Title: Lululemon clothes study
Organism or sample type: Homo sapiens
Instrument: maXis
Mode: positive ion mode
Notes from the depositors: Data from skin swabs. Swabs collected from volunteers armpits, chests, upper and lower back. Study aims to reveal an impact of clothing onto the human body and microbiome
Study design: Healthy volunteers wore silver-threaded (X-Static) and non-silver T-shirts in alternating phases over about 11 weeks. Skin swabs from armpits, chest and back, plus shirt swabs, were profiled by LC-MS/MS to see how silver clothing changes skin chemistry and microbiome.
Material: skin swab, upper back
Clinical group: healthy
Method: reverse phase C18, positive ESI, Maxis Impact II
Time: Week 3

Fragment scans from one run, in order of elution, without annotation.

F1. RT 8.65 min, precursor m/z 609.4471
81.0333 50
99.0803 36
115.1116 67
117.0967 45
157.1267 41
173.1528 63
175.1339 64
231.1973 63
233.1664 36
241.2017 41
447.2878 37
447.3173 37
488.3265 59
525.3441 38
590.5951 41
601.4261 43
606.3160 41
607.5247 100

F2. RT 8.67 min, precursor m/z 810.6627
145.1222 100
146.1265 19
175.1553 22
217.1782 19
268.1914 20
271.1150 22
289.2383 44
361.2976 33
362.3181 20
433.3659 43
434.3470 19
505.4041 50
506.4115 29
577.4628 32
649.5482 19
793.6323 36
794.6632 29
810.6747 67

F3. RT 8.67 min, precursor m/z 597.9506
81.0316 21
81.0702 10
101.0935 17
115.0769 12
115.1118 72
117.0911 47
118.0929 15
173.1537 100
175.1330 34
231.1931 16
233.1754 29
249.2042 12
291.2178 10
350.2617 10
365.2862 13
405.3260 10
540.3952 12
596.4080 11

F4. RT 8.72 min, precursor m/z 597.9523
99.0789 21
115.1115 71
117.0909 100
173.1546 95
175.1328 56
215.1608 20
231.1931 23
233.1764 45
249.2101 27
270.2298 18
291.2154 22
349.2620 17
365.2890 17
371.2363 15
424.3345 15
427.3128 17
443.3036 16
523.3792 18

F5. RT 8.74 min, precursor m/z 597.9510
97.1020 21
101.0984 21
115.1117 45
117.0892 25
159.1295 21
173.1529 100
175.1305 33
177.1559 29
179.1201 20
191.1651 23
232.1966 41
233.1802 29
297.2978 20
385.8018 23
429.2200 21
541.4133 22
551.3657 22
554.8690 26

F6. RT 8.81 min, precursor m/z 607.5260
81.0307 24
99.0407 25
159.1326 25
175.1314 21
190.9045 19
231.0578 25
291.2343 28
380.7454 43
424.7595 26
429.2822 28
470.2688 19
495.3134 33
503.3726 19
525.3716 25
563.3643 19
604.2975 19
605.5147 100
607.5245 90

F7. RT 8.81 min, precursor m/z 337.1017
170.0716 17
171.0625 17
254.2460 16
292.9224 16
337.1053 100

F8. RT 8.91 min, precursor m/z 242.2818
160.9464 19
207.1768 39
242.2807 100

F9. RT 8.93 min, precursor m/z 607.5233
115.1130 16
174.1680 13
175.0206 15
233.1723 15
242.2790 13
258.0992 13
289.0934 18
360.2506 17
415.9318 17
425.8844 14
447.2874 18
467.8013 14
473.9853 19
486.3522 19
563.3305 16
565.3838 15
605.5081 39
607.5215 100

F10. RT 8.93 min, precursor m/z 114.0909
97.0686 35
114.0908 100

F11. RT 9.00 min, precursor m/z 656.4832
101.0979 43
115.0746 25
115.1111 65
117.0911 52
117.1177 20
173.1548 100
174.1606 21
175.1339 22
175.9466 22
231.1901 36
233.1693 81
255.1611 32
308.2509 22
371.2368 27
445.3102 24
463.3583 47
545.3964 21
651.7856 21

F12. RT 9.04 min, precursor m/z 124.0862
123.0960 20
124.0510 7
124.0870 100
124.1153 8
124.1397 9

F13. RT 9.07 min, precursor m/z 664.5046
101.0982 27
115.1129 97
159.1382 35
173.1156 37
173.1539 100
175.1349 37
231.1936 64
272.2008 32
289.2355 31
307.2455 33
311.2179 45
332.2087 30
349.2655 30
425.3089 27
429.2795 40
545.3800 35
658.9733 59
664.5086 34

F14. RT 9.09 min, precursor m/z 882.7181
115.0745 16
145.1219 100
146.1335 23
157.1166 14
217.1813 41
254.1504 14
289.2351 59
290.2414 22
297.2839 12
361.2994 25
433.3560 22
505.4093 23
710.4498 17
715.5920 15
722.6145 15
865.6964 35
866.7059 23
882.7218 53

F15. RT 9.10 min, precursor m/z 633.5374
99.0782 25
101.0952 26
115.1115 40
117.0920 56
173.1532 52
175.1337 65
231.1988 22
232.1850 28
233.1723 64
234.1830 21
255.2290 24
301.9305 32
309.2340 23
342.2179 23
349.2581 27
405.3154 21
425.3126 45
633.5428 100

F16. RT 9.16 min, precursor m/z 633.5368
82.0394 18
115.1118 22
117.0915 48
135.0987 15
173.1495 42
175.1308 43
176.1248 16
214.1541 15
223.2003 16
233.1716 39
234.1676 15
242.2788 19
256.2355 15
269.7141 17
270.2427 15
309.2293 17
350.2672 16
633.5428 100

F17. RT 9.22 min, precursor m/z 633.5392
115.1118 47
117.0916 27
134.1154 18
149.1308 16
173.1578 31
175.1025 15
175.1364 26
231.1669 14
231.1911 15
233.1718 22
250.1947 15
255.1965 15
255.2330 36
284.2688 14
298.7489 19
311.2093 15
572.5623 15
633.5422 100

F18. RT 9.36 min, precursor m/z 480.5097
107.9695 16
141.9907 10
256.2985 18
283.1821 28
435.3154 32
464.5215 12
480.5150 100

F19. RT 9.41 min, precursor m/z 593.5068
168.1004 14
254.9951 19
256.2369 19
257.2420 20
258.8928 14
269.2284 15
309.3280 12
310.3075 14
409.2727 15
506.3780 19
548.9261 16
555.8955 12
563.4429 14
575.0218 12
584.0491 20
590.4918 16
590.8936 10
593.5117 100

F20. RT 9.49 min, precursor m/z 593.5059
115.1150 20
175.1337 9
233.1720 8
296.2064 9
309.2827 8
310.3074 29
311.3102 15
423.1472 15
429.2812 8
440.9832 11
545.3770 12
557.2538 9
576.6041 9
577.0201 9
583.4017 17
591.0442 12
591.5381 12
593.5112 100

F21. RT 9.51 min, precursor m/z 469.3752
213.0450 15
284.8156 12
287.1798 15
352.1956 11
381.1449 14
448.9774 17
451.3309 17
467.3400 12
467.5352 27
469.3753 100

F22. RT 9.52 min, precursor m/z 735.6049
115.1086 20
158.1265 25
174.1573 33
269.2483 18
283.2581 20
284.2681 21
290.2829 18
310.2817 19
313.1931 20
504.3147 32
691.7094 27
694.9711 25
702.5251 25
731.5438 22
731.6644 19
732.6797 19
733.5807 19
735.6094 100

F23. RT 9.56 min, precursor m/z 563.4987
231.1571 14
295.1071 11
299.2508 11
310.2991 7
337.1085 13
394.8897 17
397.2320 14
398.9048 9
486.3207 11
503.4070 21
507.2705 17
560.3701 13
560.7378 11
560.9925 16
561.3180 8
561.3605 14
561.4124 11
563.5007 100

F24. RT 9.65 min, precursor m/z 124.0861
123.0931 10
123.1263 12
123.9719 9
124.0384 8
124.0882 100
124.1271 6

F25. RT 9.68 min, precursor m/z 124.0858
83.0620 12
124.0856 100

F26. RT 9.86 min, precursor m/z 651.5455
117.0900 7
173.1572 12
233.1621 8
252.2295 7
268.2587 8
283.2512 8
284.2694 9
302.9930 8
331.2035 12
338.0997 7
349.8370 8
442.0538 7
447.2947 11
623.9563 8
648.7803 10
648.9650 8
649.1172 11
651.5526 100

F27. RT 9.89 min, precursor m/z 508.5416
164.9549 19
199.1635 17
254.2833 14
256.2942 14
269.0095 28
270.3176 14
271.9966 17
281.1704 24
283.0737 14
285.2928 16
312.3263 16
341.0430 14
394.1339 13
403.7237 18
415.7928 18
466.5004 17
489.8004 21
508.5405 100

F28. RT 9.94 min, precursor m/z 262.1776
189.0862 13
189.1173 19
262.1801 100

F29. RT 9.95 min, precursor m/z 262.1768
184.1254 7
189.0900 10
192.0978 9
220.1644 6
260.2443 10
262.1794 100

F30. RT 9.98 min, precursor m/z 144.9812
84.9655 11
103.9489 22
113.9664 15
120.9805 19
121.9674 100
123.9645 14
125.9435 19
128.0147 8
129.9734 10
144.9803 56

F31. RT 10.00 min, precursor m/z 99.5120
76.9305 42
80.9967 52
84.9472 71
87.0042 58
88.0083 58
88.0232 94
92.0058 52
92.9480 48
97.0102 100
97.0295 60
98.0049 77
